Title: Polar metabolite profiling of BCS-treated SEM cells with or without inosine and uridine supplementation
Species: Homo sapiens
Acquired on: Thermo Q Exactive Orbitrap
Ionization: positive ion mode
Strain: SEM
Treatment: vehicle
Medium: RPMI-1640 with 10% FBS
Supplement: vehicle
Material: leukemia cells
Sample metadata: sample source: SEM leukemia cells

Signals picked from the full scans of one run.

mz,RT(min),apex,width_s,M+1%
139.075,11.13,3.9e4,9,-
203.150,11.15,5.6e5,25,-
310.310,11.15,6.0e4,91,-
286.055,11.15,5.7e4,47,-
182.081,11.15,5.4e4,11,-
324.092,11.15,5.1e4,13,-
228.123,11.15,4.8e4,20,-
665.464,11.15,4.3e4,26,-
191.143,11.15,4.1e4,15,-
181.159,11.15,4.1e4,30,-
263.087,11.17,7.2e5,13,11
245.077,11.17,3.5e5,12,-
340.027,11.17,2.8e5,109,-
264.047,11.17,8.4e4,56,-
415.028,11.17,6.8e4,45,-
348.056,11.17,5.3e4,21,-
367.094,11.17,5.0e4,40,-
434.043,11.17,4.7e4,13,-
427.087,11.19,3.8e5,19,-
411.113,11.19,9.4e4,21,-
449.337,11.19,7.9e4,265,-
533.388,11.19,4.5e4,12,-
391.086,11.19,4.0e4,14,-
410.073,11.21,7.0e5,47,16
409.077,11.21,1.9e5,23,-
455.021,11.21,1.0e5,15,-
432.042,11.21,7.4e4,18,-
127.050,11.21,4.7e4,29,-
577.414,11.21,4.1e4,7,-
317.049,11.23,5.2e5,27,-
433.039,11.23,3.0e5,18,-
249.071,11.23,2.5e5,15,-
183.029,11.23,1.6e5,17,-
333.021,11.23,9.3e4,19,-
187.024,11.23,5.0e4,11,-
168.066,11.23,4.8e4,55,-
274.274,11.23,4.5e4,20,-
368.082,11.23,4.5e4,8,-
383.217,11.23,4.5e4,31,-
512.416,11.23,4.2e4,7,-
199.169,11.23,4.1e4,36,-
312.092,11.25,3.6e5,17,-
277.055,11.25,1.7e5,19,-
486.109,11.25,7.3e4,14,-
165.018,11.25,4.7e4,26,-
380.336,11.25,4.3e4,21,-
167.034,11.25,4.2e4,17,-
542.116,11.25,4.0e4,27,-
263.054,11.27,9.6e4,48,-
170.081,11.27,5.8e4,7,-
287.039,11.27,4.6e4,21,-
522.252,11.27,4.5e4,15,-
213.094,11.27,4.3e4,12,-
140.034,11.27,4.2e4,31,-
516.120,11.27,4.0e4,9,-
365.082,11.29,1.4e5,14,-
318.052,11.29,6.1e4,30,-
352.087,11.29,5.8e4,36,-
251.047,11.29,4.8e4,101,-
491.064,11.29,4.7e4,9,-
134.118,11.29,4.6e4,12,-
364.098,11.31,1.1e5,14,-
184.007,11.31,6.2e4,29,-
407.081,11.31,5.3e4,17,-
370.331,11.31,4.9e4,60,-
396.199,11.31,4.6e4,31,-
458.114,11.31,4.1e4,7,-
141.091,11.31,3.9e4,13,-
356.082,11.33,1.5e5,71,-
230.990,11.33,8.4e4,15,-
227.212,11.33,5.3e4,374,-
432.280,11.33,4.5e4,114,-
100.076,11.33,4.4e4,29,-
368.315,11.33,4.2e4,99,-
299.039,11.33,4.1e4,13,-
184.140,11.35,5.7e4,29,-
289.980,11.35,5.1e4,13,-
227.128,11.35,4.8e4,47,-
389.032,11.37,7.0e5,17,13
297.056,11.37,2.4e5,17,20
97.029,11.37,8.5e4,25,-
97.027,11.37,6.5e4,27,-
335.060,11.37,6.3e4,40,-
752.513,11.37,5.6e4,30,-
373.016,11.37,5.1e4,15,-
212.105,11.37,4.6e4,11,-
242.211,11.37,4.4e4,52,-
468.389,11.37,4.3e4,6,-
171.096,11.37,4.3e4,24,-
234.061,11.37,4.1e4,11,-
547.972,11.39,6.4e5,23,30
357.042,11.39,2.5e5,32,-
256.030,11.39,2.0e5,14,-
569.953,11.39,6.5e4,20,-
524.956,11.39,6.2e4,21,-
698.970,11.39,5.4e4,12,-
161.165,11.39,4.8e4,32,-
349.040,11.39,4.6e4,11,-
990.916,11.39,4.6e4,12,-
506.945,11.41,7.4e5,23,25
307.077,11.41,5.6e5,15,10
523.972,11.41,2.7e5,20,19
528.942,11.41,1.6e5,21,-
405.006,11.41,1.4e5,19,-
165.051,11.41,4.6e4,15,-
375.053,11.41,4.5e4,19,-
180.102,11.41,4.4e4,31,-
156.138,11.41,4.3e4,14,-
254.108,11.41,4.0e4,26,-
506.959,11.43,3.2e5,31,16
444.031,11.43,2.6e5,30,-
370.097,11.43,7.3e4,15,-
167.107,11.43,4.2e4,27,-
170.081,11.43,4.2e4,20,-
572.000,11.43,4.0e4,7,-
310.008,11.45,8.5e4,20,-
236.998,11.45,7.0e4,23,-
159.157,11.45,4.1e4,25,-
614.482,11.45,4.0e4,19,-
528.925,11.47,8.1e4,29,-
269.029,11.47,7.7e4,33,-
147.080,11.47,6.0e4,125,-
292.981,11.47,5.9e4,17,-
305.268,11.47,4.9e4,37,-
621.938,11.47,4.6e4,13,-
522.933,11.47,4.5e4,13,-
152.034,11.47,4.0e4,31,-
212.106,11.49,4.3e4,5,-
175.123,11.51,4.6e4,13,-
158.118,11.53,4.4e4,141,-
167.034,11.55,4.2e4,64,-
244.154,11.55,4.1e4,20,-
606.084,11.57,1.3e5,12,-
345.042,11.57,4.6e4,17,-
531.971,11.57,4.1e4,8,-
256.263,11.59,4.2e4,26,-
274.274,11.61,4.7e4,75,-
72.044,11.61,4.0e4,24,-
488.124,11.65,5.5e4,23,-
118.090,11.65,4.7e4,6,-
182.081,11.65,4.6e4,31,-
193.122,11.65,4.4e4,11,-
331.002,11.65,4.0e4,14,-
166.071,11.67,5.3e5,9,-
278.087,11.67,3.8e5,5,-
231.097,11.67,2.0e5,7,-
239.066,11.67,1.9e5,8,-
321.092,11.67,1.6e5,7,-
319.077,11.67,1.1e5,14,-
257.077,11.67,8.6e4,7,-
260.076,11.67,8.2e4,7,-
621.440,11.67,4.2e4,11,-
247.045,11.69,5.3e4,17,-
93.021,11.69,4.4e4,9,-
359.059,11.69,4.4e4,28,-
228.123,11.69,4.4e4,37,-
237.169,11.69,4.1e4,13,-
271.006,11.71,4.0e5,15,9
286.980,11.71,2.1e5,14,-
322.992,11.71,8.8e4,34,-
368.082,11.71,7.0e4,25,-
423.076,11.71,4.8e4,11,-
221.003,11.71,4.3e4,86,-
266.050,11.73,7.4e5,14,10
383.021,11.73,7.1e5,22,14
249.024,11.73,5.8e5,14,9
618.323,11.73,1.3e5,13,-
341.003,11.73,7.3e4,49,-
241.154,11.73,4.5e4,86,-
446.094,11.73,4.5e4,8,-
219.174,11.73,4.1e4,34,-
369.249,11.75,1.2e5,41,-
232.081,11.75,1.2e5,7,-
617.697,11.75,1.0e5,17,-
381.082,11.75,6.6e4,13,-
440.103,11.75,4.8e4,17,-
160.060,11.75,4.6e4,61,-
400.089,11.77,8.1e5,17,13
378.066,11.77,4.9e5,20,16
398.995,11.77,1.6e5,22,-
292.988,11.77,8.6e4,14,-
404.048,11.77,5.7e4,14,-
342.042,11.77,4.4e4,9,-
516.120,11.77,4.2e4,20,-
226.159,11.77,3.9e4,12,-
382.078,11.79,2.3e5,15,-
399.092,11.79,2.2e5,15,-
405.044,11.79,2.0e5,17,-
320.061,11.79,1.5e5,17,-
184.082,11.79,8.0e4,21,-
233.027,11.79,7.5e4,21,-
455.021,11.79,5.9e4,27,-
139.075,11.79,5.3e4,38,-
212.087,11.79,4.6e4,28,-
287.038,11.79,4.1e4,24,-
493.080,11.79,4.0e4,13,-
810.598,11.79,4.0e4,25,-
263.087,11.81,4.2e5,13,-
112.051,11.81,5.1e4,57,-
560.126,11.81,4.8e4,12,-
328.075,11.83,4.3e5,13,-
344.049,11.83,9.0e4,13,-
427.026,11.83,7.7e4,15,-
159.040,11.83,4.9e4,12,-
548.504,11.83,4.5e4,12,-
315.033,11.83,4.0e4,15,-
468.098,11.83,4.0e4,7,-
505.959,11.85,4.2e5,25,-
215.081,11.85,9.6e4,32,-
546.988,11.85,9.6e4,26,-
425.287,11.85,4.6e4,34,-
256.227,11.85,4.5e4,85,-
752.513,11.85,4.5e4,13,-
181.991,11.85,4.2e4,22,-
368.264,11.85,4.1e4,43,-
396.394,11.88,8.6e4,140,-
507.961,11.88,6.5e4,28,-
824.096,11.88,6.1e4,20,-
259.939,11.88,5.9e4,21,-
527.941,11.88,5.3e4,27,-
375.053,11.88,4.5e4,8,-
383.217,11.88,4.2e4,74,-
706.368,11.90,1.5e5,31,-
823.428,11.90,1.4e5,11,-
302.243,11.90,1.4e5,211,-
423.017,11.90,9.9e4,15,-
286.248,11.90,9.3e4,125,-
505.975,11.90,8.8e4,26,-
218.987,11.90,7.2e4,14,-
185.128,11.90,6.5e4,44,-
483.974,11.90,5.0e4,11,-
182.081,11.90,4.4e4,122,-
407.043,11.92,7.4e5,18,15
304.023,11.92,1.0e5,22,-
706.511,11.92,1.0e5,47,-
345.050,11.92,9.6e4,20,-
429.288,11.92,5.7e4,63,-
443.304,11.92,4.7e4,133,-
240.142,11.92,4.6e4,71,-
243.965,11.94,4.9e5,24,8
176.139,11.94,3.0e5,26,-
823.595,11.94,1.1e5,17,-
424.101,11.96,4.1e5,13,16
206.055,11.98,2.4e5,26,-
464.941,11.98,1.1e5,21,-
823.929,11.98,7.6e4,20,-
184.066,11.98,7.1e4,8,-
189.160,12.00,2.7e5,27,-
343.027,12.00,1.0e5,24,-
485.053,12.00,9.5e4,20,-
435.076,12.00,7.0e4,38,-
429.025,12.00,5.5e4,17,-
827.922,12.00,5.0e4,12,-
665.464,12.00,3.9e4,67,-
480.098,12.02,1.9e5,19,23
284.991,12.02,1.1e5,21,-
463.071,12.02,8.4e4,22,-
417.065,12.02,3.9e4,30,-
706.225,12.04,2.1e5,26,-
706.082,12.04,2.0e5,30,-
418.961,12.04,6.1e4,38,-
340.348,12.04,4.3e4,73,-
321.045,12.06,1.7e5,31,-
823.762,12.06,1.4e5,24,-
706.655,12.06,7.1e4,34,-
184.066,12.06,6.8e4,7,-
327.032,12.06,4.7e4,22,-
614.482,12.06,4.6e4,84,-
184.007,12.06,4.1e4,11,-
705.939,12.08,1.6e5,34,-
705.795,12.08,9.4e4,38,-
367.050,12.08,9.3e4,24,-
286.055,12.08,4.6e4,12,-
334.076,12.10,1.1e5,14,-
503.064,12.10,9.8e4,25,-
828.089,12.10,5.8e4,11,76
250.051,12.10,4.9e4,37,-
385.061,12.12,5.3e4,18,-
448.233,12.12,4.6e4,36,-
118.065,12.12,4.4e4,39,-
142.948,12.12,4.4e4,23,-
137.096,12.12,4.2e4,7,-
617.947,12.14,2.5e5,87,-
475.069,12.14,8.4e4,26,-
262.887,12.14,7.5e4,76,-
271.226,12.14,4.3e4,107,-
453.087,12.16,6.5e4,31,-
184.082,12.16,5.8e4,13,-
119.086,12.18,1.8e5,73,-
409.058,12.18,1.0e5,17,-
278.087,12.18,8.0e4,24,-
498.109,12.18,5.5e4,45,-
285.021,12.18,4.4e4,11,-
387.076,12.18,4.3e4,11,-
232.082,12.18,4.0e4,10,-
446.094,12.20,3.6e5,19,15
445.098,12.20,9.4e4,15,-
451.050,12.20,9.2e4,27,-
424.363,12.20,4.8e4,37,-
468.389,12.20,4.2e4,68,-
411.057,12.22,4.9e4,16,-
463.121,12.22,4.6e4,11,-
396.198,12.22,4.0e4,43,-
473.032,12.24,9.9e4,25,-
988.469,12.24,5.1e4,6,-
339.055,12.26,2.4e5,14,-
377.011,12.26,6.8e4,14,-
255.009,12.26,3.9e4,23,-
180.894,12.28,4.1e4,29,-
386.092,12.30,5.8e4,12,-
183.965,12.30,4.0e4,33,-
617.822,12.32,1.9e5,49,-
618.198,12.32,1.7e5,62,-
118.090,12.32,5.7e4,19,-
140.034,12.32,3.9e4,122,-
405.009,12.34,8.1e4,16,-
115.087,12.36,2.5e5,22,-
254.211,12.36,4.2e4,79,-
988.881,12.38,9.6e4,20,-
598.068,12.38,7.0e4,13,-
70.065,12.38,5.7e4,25,-
380.082,12.38,4.3e4,16,-
363.055,12.40,9.9e4,17,-
385.037,12.40,9.6e4,16,-
243.158,12.40,5.5e4,24,-
184.082,12.40,4.6e4,12,-
577.413,12.40,4.3e4,44,-
118.090,12.40,4.0e4,24,-
988.646,12.42,1.3e5,32,-
368.082,12.42,1.2e5,20,-
988.764,12.42,1.2e5,20,-
351.055,12.42,9.5e4,22,-
621.569,12.42,5.2e4,6,-
988.353,12.42,4.8e4,16,-
174.998,12.42,4.5e4,78,-
988.469,12.44,1.0e5,11,-
988.824,12.46,1.2e5,26,-
988.942,12.46,1.1e5,10,-
933.666,12.46,9.1e4,11,-
373.037,12.48,8.7e4,22,-
933.723,12.48,8.2e4,10,-
470.114,12.48,5.4e4,79,-
523.998,12.52,7.5e5,36,12
618.072,12.52,2.4e5,54,-
347.071,12.52,1.8e5,16,-
152.056,12.52,7.3e4,54,-
369.053,12.52,4.3e4,13,-
269.211,12.52,4.0e4,61,-
237.169,12.54,4.4e4,51,-
545.965,12.56,1.8e5,42,-
933.833,12.56,9.2e4,31,-
988.999,12.56,7.2e4,13,-
534.130,12.56,4.5e4,34,-
988.410,12.58,1.2e5,18,-
618.573,12.58,4.0e4,7,-
180.102,12.58,3.9e4,23,-
988.706,12.60,1.3e5,24,-
545.983,12.60,6.9e4,31,-
563.977,12.60,6.4e4,40,-
305.268,12.60,4.3e4,95,-
546.968,12.62,5.0e4,38,-
267.083,12.62,4.3e4,41,-
562.993,12.62,4.2e4,37,-
222.149,12.62,3.9e4,42,-
161.128,12.64,6.1e5,28,8
144.102,12.64,2.6e5,29,-
988.529,12.64,2.1e5,12,-
586.993,12.64,1.2e5,31,-
828.423,12.64,4.9e4,7,-
988.588,12.66,1.1e5,38,-
372.025,12.66,9.7e4,16,-
170.081,12.66,4.1e4,29,-
331.029,12.70,2.2e5,18,16
386.995,12.70,1.0e5,18,-
933.610,12.70,7.4e4,16,-
348.056,12.70,4.5e4,22,-
371.021,12.72,6.9e5,18,-
393.003,12.72,1.4e5,18,-
490.971,12.72,6.8e4,19,-
172.982,12.72,6.1e4,23,-
172.097,12.72,4.3e4,37,-
710.506,12.80,6.9e4,22,-
175.144,12.82,4.6e4,41,-
933.889,12.90,6.0e4,13,-
933.723,12.92,5.4e4,10,-
343.027,12.92,4.6e4,20,-
618.447,12.94,7.8e4,35,-
338.071,12.94,5.4e4,20,-
365.105,12.94,5.0e4,135,-
188.176,12.96,6.6e5,137,-
234.982,12.98,9.5e4,18,-
216.632,12.98,6.7e4,20,-
193.122,12.98,4.2e4,13,-
141.091,13.00,4.4e4,40,-
163.148,13.00,4.0e4,36,-
362.040,13.02,5.0e4,14,-
214.099,13.02,4.0e4,28,-
377.011,13.04,5.8e4,20,-
339.055,13.06,1.8e5,17,-
288.195,13.06,4.1e4,110,-
